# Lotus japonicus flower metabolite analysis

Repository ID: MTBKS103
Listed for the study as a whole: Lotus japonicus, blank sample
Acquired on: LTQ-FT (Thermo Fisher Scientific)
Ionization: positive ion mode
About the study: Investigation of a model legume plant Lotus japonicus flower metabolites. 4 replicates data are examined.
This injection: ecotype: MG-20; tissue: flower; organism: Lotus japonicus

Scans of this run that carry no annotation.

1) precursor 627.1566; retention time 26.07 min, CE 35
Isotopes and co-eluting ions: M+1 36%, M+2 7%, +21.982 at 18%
303.099/27.27 465.015/100.00
466.120/6.19

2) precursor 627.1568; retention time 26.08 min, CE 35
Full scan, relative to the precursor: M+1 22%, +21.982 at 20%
303.070/28.05 464.985/100.00
466.041/5.31

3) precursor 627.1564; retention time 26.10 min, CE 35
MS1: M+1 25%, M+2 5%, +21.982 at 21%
303.145/26.54 464.972/100.00
465.970/5.04

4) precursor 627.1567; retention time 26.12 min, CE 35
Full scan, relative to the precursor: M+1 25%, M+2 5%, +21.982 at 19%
303.088/28.03 304.154/2.11
464.987/100.00 466.133/6.53

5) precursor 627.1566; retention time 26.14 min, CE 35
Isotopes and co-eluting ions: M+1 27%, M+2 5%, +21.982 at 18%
303.131/26.59 464.965/100.00
465.997/4.65

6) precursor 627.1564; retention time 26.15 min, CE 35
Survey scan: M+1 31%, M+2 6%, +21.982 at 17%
303.052/26.05 465.036/100.00
466.163/4.39

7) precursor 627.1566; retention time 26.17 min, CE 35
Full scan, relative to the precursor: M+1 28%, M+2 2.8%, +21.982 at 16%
303.074/28.03 464.969/100.00
466.112/5.33

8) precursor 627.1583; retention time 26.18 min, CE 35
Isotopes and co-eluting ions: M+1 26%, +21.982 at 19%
303.084/29.91 464.968/100.00
465.981/5.77

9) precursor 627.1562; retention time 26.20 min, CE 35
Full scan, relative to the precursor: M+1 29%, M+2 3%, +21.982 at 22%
303.084/29.05 304.142/2.02
465.011/100.00 466.060/6.14

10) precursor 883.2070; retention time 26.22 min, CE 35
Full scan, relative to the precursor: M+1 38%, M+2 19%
275.165/11.65 286.948/14.38
397.144/29.76 423.156/29.10
425.148/11.88 440.909/26.95
557.061/11.88 574.962/39.26
579.008/26.07 592.947/100.00
593.811/10.66 595.013/91.02
715.040/18.21 731.128/24.95

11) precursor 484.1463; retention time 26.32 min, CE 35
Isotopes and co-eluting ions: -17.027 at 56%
146.961/42.48 288.208/7.92
304.959/99.95 306.274/28.37
308.903/55.62 309.875/7.34
321.067/5.47 332.275/8.11
439.062/10.04 441.110/6.12
463.999/10.01 465.067/10.77
466.136/24.90 466.860/100.00

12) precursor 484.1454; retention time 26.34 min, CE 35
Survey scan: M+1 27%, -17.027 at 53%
147.100/29.08 148.129/4.14
304.879/98.83 306.132/21.44
308.845/24.80 309.872/6.22
322.280/4.48 332.347/4.42
403.228/4.53 438.782/7.61
464.124/7.92 465.075/8.26
465.994/15.62 466.753/100.00

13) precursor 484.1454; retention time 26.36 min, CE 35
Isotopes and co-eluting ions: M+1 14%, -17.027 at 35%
147.028/18.25 305.041/85.84
306.251/18.54 309.007/18.91
319.098/6.12 321.241/7.35
332.204/4.03 400.954/3.60
411.310/4.36 438.918/17.77
449.003/6.71 464.350/7.04
466.007/32.76 466.776/100.00

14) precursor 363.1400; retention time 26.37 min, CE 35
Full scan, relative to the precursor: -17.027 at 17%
346.095/100.00 347.172/9.32

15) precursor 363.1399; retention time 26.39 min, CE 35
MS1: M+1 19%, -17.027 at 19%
346.024/100.00 347.129/7.49

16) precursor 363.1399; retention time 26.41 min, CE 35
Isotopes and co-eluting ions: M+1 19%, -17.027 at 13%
346.055/100.00 347.116/7.75

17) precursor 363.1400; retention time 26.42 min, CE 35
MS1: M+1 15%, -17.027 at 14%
346.036/100.00 347.018/6.04

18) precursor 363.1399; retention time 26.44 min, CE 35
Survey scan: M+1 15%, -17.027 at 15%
346.055/100.00 347.193/5.73

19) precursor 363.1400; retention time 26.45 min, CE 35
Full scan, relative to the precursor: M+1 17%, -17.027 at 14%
346.109/100.00 347.203/7.59

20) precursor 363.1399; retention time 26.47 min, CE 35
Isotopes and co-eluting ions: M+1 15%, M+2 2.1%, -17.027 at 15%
346.060/100.00 347.084/6.16

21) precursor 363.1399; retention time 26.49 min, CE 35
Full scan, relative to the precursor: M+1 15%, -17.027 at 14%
346.050/100.00 347.183/8.20

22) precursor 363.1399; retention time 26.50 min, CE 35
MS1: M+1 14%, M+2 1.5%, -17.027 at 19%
346.042/100.00 347.191/7.36

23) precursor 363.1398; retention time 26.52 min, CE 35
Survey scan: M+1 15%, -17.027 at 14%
346.004/100.00 347.080/5.49

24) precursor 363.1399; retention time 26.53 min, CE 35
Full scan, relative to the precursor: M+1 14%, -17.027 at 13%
346.083/100.00 347.083/8.96

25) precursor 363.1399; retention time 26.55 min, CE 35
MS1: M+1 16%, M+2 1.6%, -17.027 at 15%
346.051/100.00 347.192/7.21

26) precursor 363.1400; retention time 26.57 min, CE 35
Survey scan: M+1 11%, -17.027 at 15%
346.120/100.00 347.073/8.42

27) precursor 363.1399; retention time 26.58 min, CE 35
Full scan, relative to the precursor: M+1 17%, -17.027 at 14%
346.010/100.00 347.026/8.02

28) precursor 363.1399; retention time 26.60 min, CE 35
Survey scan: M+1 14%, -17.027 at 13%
346.048/100.00 347.079/7.03

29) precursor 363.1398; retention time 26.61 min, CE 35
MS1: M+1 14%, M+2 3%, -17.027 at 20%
346.060/100.00 347.178/8.59

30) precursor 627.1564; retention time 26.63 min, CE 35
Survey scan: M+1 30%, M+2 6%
303.100/22.31 464.987/100.00
465.899/2.26

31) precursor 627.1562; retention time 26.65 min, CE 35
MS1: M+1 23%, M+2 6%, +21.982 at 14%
303.114/26.32 465.012/100.00
466.109/5.49

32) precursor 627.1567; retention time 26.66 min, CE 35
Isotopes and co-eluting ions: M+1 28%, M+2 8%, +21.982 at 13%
303.060/27.17 464.950/100.00
466.025/3.12

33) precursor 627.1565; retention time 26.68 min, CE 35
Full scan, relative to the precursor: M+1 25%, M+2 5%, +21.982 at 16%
303.130/23.34 464.943/100.00
466.106/4.78

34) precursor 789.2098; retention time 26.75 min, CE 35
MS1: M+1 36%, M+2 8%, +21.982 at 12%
319.088/71.53 464.968/100.00
481.045/3.78 495.996/3.40
624.999/5.37 626.238/5.17
627.037/26.29

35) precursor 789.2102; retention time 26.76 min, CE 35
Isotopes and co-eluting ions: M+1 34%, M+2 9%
319.083/72.36 464.916/100.00
481.137/2.56 495.028/2.08
495.999/6.09 624.040/2.06
625.006/8.56 626.273/6.95
626.995/23.73 642.963/2.20

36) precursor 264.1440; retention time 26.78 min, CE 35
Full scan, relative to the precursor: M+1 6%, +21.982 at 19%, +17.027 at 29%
101.998/100.00

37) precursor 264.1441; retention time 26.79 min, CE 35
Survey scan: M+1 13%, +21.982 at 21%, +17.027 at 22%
102.040/100.00

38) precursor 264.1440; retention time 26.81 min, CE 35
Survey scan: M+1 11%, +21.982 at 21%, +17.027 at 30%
102.014/100.00

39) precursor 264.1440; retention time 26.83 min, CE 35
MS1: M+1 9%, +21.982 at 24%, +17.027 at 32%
102.044/100.00

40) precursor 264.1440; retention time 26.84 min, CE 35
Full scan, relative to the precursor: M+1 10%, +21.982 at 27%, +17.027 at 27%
102.047/100.00

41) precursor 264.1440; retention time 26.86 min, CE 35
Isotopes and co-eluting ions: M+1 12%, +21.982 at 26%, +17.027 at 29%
102.078/100.00 103.152/2.09

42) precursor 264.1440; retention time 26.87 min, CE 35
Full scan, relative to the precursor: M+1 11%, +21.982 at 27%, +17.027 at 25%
102.031/100.00

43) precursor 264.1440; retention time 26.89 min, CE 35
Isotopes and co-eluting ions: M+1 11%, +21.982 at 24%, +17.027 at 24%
102.009/100.00

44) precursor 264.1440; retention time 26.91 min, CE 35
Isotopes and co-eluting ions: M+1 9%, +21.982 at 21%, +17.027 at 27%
102.072/100.00

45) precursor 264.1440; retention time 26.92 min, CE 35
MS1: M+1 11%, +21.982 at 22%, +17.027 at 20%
102.032/100.00

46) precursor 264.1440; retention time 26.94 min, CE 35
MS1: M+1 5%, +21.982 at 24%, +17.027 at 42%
102.031/100.00

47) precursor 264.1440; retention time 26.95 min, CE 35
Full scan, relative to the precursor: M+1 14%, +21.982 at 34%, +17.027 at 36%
101.980/100.00

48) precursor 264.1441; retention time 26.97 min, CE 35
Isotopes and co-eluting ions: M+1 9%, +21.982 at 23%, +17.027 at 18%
102.000/100.00

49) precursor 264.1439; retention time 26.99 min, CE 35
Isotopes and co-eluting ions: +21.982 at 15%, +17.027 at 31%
102.057/100.00

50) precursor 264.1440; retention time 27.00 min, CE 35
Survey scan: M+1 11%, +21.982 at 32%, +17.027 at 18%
102.061/100.00

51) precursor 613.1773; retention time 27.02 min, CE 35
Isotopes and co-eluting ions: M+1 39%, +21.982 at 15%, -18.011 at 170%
433.155/6.22 449.152/2.46
451.093/100.00 452.178/12.40
594.917/10.00

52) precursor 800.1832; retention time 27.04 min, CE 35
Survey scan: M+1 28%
349.007/21.11 351.055/9.11
509.068/100.00 510.107/20.87
549.134/3.07 575.113/2.74
636.041/3.49 637.935/76.37
638.968/14.71 671.143/3.89
782.175/2.10

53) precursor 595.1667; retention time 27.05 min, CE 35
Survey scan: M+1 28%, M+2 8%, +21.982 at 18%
433.083/100.00 434.117/11.66

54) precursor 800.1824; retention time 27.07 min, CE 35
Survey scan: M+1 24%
349.095/18.76 350.160/3.27
351.200/6.01 509.013/100.00
510.051/19.46 549.122/2.58
574.996/4.42 619.943/2.63
636.081/4.45 638.009/81.49
638.982/16.05 670.820/4.68
782.030/2.05

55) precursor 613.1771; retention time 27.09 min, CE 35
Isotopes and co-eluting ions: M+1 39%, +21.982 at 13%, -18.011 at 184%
433.147/7.39 451.072/100.00
452.107/7.39 594.912/11.01

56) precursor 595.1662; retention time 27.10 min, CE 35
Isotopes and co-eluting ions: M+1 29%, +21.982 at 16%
433.072/100.00 434.119/14.48

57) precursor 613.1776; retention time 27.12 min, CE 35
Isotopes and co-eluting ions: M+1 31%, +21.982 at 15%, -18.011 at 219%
433.193/8.31 451.088/100.00
452.109/11.33 594.943/10.93

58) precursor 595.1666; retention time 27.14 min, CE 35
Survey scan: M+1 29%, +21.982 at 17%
433.160/100.00 434.114/13.46

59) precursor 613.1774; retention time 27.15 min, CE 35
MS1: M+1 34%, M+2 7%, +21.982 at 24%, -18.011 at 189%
433.131/7.80 451.074/100.00
452.156/12.95 595.053/10.43

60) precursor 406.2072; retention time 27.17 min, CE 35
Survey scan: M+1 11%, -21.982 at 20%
131.044/3.30 191.205/4.69
209.092/100.00 226.784/2.17
259.112/58.35 260.093/5.09
277.021/4.23 388.162/7.75

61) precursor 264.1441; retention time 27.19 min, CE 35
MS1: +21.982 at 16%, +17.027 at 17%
102.002/100.00

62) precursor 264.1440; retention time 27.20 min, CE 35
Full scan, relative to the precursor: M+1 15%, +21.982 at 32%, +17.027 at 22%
102.000/100.00 103.099/2.06

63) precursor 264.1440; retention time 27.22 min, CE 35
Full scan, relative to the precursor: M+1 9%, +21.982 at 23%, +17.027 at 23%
101.986/100.00 103.113/2.90

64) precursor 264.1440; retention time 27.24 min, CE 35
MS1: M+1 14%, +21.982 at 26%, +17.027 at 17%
102.027/100.00

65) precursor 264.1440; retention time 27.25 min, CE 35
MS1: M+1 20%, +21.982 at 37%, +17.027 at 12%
102.002/100.00 103.014/2.02

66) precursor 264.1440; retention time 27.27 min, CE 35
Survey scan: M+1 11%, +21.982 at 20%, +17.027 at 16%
102.045/100.00 103.081/2.06

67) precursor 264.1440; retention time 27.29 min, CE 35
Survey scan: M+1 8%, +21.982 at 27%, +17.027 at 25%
102.004/100.00

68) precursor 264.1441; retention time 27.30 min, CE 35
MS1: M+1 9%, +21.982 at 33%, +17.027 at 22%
102.060/100.00

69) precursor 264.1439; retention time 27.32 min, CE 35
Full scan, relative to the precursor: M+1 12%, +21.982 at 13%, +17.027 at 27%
102.013/100.00 103.075/3.30

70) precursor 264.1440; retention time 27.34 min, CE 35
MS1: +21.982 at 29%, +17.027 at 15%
102.016/100.00

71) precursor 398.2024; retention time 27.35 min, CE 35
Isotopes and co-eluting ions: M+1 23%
183.055/10.58 200.948/25.71
218.943/100.00 380.762/7.11

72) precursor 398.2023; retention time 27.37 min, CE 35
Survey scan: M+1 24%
183.107/11.00 201.094/26.90
218.999/100.00

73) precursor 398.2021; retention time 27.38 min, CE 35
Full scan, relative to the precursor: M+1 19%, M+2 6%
183.064/10.30 200.998/26.49
219.018/100.00 380.658/7.36

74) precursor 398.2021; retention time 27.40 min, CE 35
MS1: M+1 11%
183.118/10.62 201.046/28.81
218.947/100.00 380.651/7.38

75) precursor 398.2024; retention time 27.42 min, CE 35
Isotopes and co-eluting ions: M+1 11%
183.050/10.89 200.983/29.52
219.019/100.00 380.212/3.72
380.833/5.89

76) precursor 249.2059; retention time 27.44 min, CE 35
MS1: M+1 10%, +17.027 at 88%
101.005/5.57 114.942/30.47
116.968/11.07 172.985/100.00
173.903/5.60 174.963/6.10
230.943/5.12

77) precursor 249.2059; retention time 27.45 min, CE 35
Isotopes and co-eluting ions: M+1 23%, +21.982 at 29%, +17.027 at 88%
100.963/5.66 114.936/32.76
117.102/12.47 172.943/100.00
174.040/4.50 175.046/6.85
231.037/3.80

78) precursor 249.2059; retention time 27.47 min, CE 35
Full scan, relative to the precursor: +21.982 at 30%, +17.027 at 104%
101.041/4.81 114.973/28.91
116.890/13.18 172.956/100.00
173.949/3.22 174.917/5.07
231.137/4.12

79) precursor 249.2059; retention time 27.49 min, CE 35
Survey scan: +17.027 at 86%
100.956/5.15 115.129/26.66
173.020/100.00 174.195/3.56
175.102/4.75 231.006/4.71

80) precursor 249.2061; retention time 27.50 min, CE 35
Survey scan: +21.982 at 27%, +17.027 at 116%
101.036/5.34 114.988/35.62
117.007/11.94 172.983/100.00
174.057/4.60 174.993/6.51
231.056/5.56

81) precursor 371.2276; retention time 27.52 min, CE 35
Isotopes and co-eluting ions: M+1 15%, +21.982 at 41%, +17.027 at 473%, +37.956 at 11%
133.035/58.45 134.135/2.97
176.994/48.88 178.031/2.57
221.008/16.14 239.068/3.65
265.106/17.87 283.256/24.72
284.203/2.71 309.122/4.67
327.132/100.00 328.310/3.68
353.100/8.92

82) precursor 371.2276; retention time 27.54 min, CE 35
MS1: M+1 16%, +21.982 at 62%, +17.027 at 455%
131.073/3.44 133.022/100.00
134.083/5.62 175.084/3.49
176.977/74.71 178.111/4.77
221.038/27.32 239.183/6.17
265.135/25.66 283.208/42.50
284.167/4.68 309.038/6.52
327.076/99.22 353.131/12.23

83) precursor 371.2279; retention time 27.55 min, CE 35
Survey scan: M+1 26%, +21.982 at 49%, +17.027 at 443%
133.092/88.53 134.053/4.55
175.121/3.17 176.983/72.80
177.979/5.39 195.102/3.01
221.048/23.44 239.250/4.05
265.173/17.29 283.237/32.42
284.336/3.84 309.134/6.56
327.080/100.00 353.224/10.62

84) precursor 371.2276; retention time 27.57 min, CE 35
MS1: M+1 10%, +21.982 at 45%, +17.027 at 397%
133.041/100.00 134.174/3.56
175.084/4.45 177.054/84.13
177.969/4.23 221.071/18.16
239.186/4.93 265.037/21.88
283.198/32.81 284.274/3.35
309.130/7.59 327.075/92.53
328.205/5.97 353.080/12.35

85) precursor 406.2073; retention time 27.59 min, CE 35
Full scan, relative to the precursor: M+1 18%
191.194/2.54 209.053/100.00
259.158/37.62 260.229/3.94
277.037/4.32 388.131/7.01

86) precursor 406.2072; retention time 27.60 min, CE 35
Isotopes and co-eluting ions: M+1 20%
131.046/5.11 191.197/3.19
209.053/100.00 259.125/33.42
260.193/3.27 277.057/3.84
388.120/7.09

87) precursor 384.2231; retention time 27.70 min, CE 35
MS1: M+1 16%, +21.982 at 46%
187.136/46.46 205.017/100.00
348.943/8.04 366.102/8.79
366.702/45.21

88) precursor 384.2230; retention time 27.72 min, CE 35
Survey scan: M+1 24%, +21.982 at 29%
187.083/47.56 205.027/100.00
348.912/8.39 366.210/20.73
366.872/39.45

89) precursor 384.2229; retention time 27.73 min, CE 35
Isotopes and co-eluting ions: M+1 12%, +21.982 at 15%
187.147/47.41 205.013/100.00
222.137/2.49 348.307/2.36
348.911/8.28 366.150/14.26
366.864/45.34

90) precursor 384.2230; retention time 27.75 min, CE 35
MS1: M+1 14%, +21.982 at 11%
187.089/45.63 204.961/100.00
348.815/9.91 365.226/2.18
365.846/3.56 366.710/54.10

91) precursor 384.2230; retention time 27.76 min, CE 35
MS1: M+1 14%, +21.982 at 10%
187.086/44.02 205.023/100.00
222.054/2.10 348.888/7.59
366.196/10.83 366.859/39.26
